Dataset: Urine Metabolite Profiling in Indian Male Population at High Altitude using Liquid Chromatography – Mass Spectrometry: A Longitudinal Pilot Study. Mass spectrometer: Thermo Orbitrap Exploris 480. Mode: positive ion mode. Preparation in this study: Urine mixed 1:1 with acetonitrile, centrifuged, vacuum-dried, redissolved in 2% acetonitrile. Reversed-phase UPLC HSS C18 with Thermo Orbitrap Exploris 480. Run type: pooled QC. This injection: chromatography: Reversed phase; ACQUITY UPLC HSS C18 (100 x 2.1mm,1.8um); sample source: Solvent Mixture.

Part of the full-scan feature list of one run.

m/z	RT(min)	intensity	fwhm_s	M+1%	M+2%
297.1813	4.00	1.0e7	4	14	-
271.0752	4.00	7.7e6	5	-	-
750.6729	4.00	7.2e6	4	95	-
153.0661	4.00	5.9e6	38	-	-
351.0322	4.00	2.8e6	5	-	-
162.0552	4.00	2.3e6	8	-	-
167.0566	4.00	1.9e6	7	-	-
316.2236	4.01	1.9e7	4	14	-
296.1358	4.01	1.0e7	4	16	-
213.0986	4.01	9.8e6	5	9	-
185.1035	4.01	5.5e6	4	-	-
328.2236	4.01	5.4e6	6	21	-
281.1864	4.01	4.1e6	5	16	-
314.1604	4.01	4.0e6	4	-	-
397.1113	4.01	3.8e6	4	-	-
754.5928	4.01	3.7e6	4	-	-
754.8431	4.01	3.2e6	3	-	-
276.0541	4.01	2.7e6	5	-	-
261.0908	4.01	2.0e6	4	-	-
231.1707	4.01	2.0e6	5	-	-
1155.4565	4.01	2.0e6	5	63	-
297.1449	4.03	1.9e7	5	15	-
288.1446	4.03	1.6e7	4	12	7
229.1186	4.03	5.5e6	6	13	-
326.1101	4.03	5.0e6	5	-	-
376.1722	4.03	3.7e6	6	23	-
821.2923	4.03	3.0e6	5	59	-
621.2509	4.03	2.3e6	5	-	-
223.1445	4.04	9.8e6	5	-	-
456.7256	4.04	5.4e6	5	46	-
361.1724	4.04	4.5e6	6	-	-
187.1444	4.04	4.3e6	5	-	-
447.2168	4.04	4.1e6	4	-	-
198.1128	4.04	3.5e6	5	-	-
310.0926	4.04	3.3e6	7	16	-
285.1272	4.04	2.9e6	5	-	-
241.1187	4.04	2.5e6	5	-	-
547.8645	4.04	2.4e6	4	55	-
195.1131	4.04	2.2e6	4	-	-
432.1622	4.04	2.0e6	4	-	-
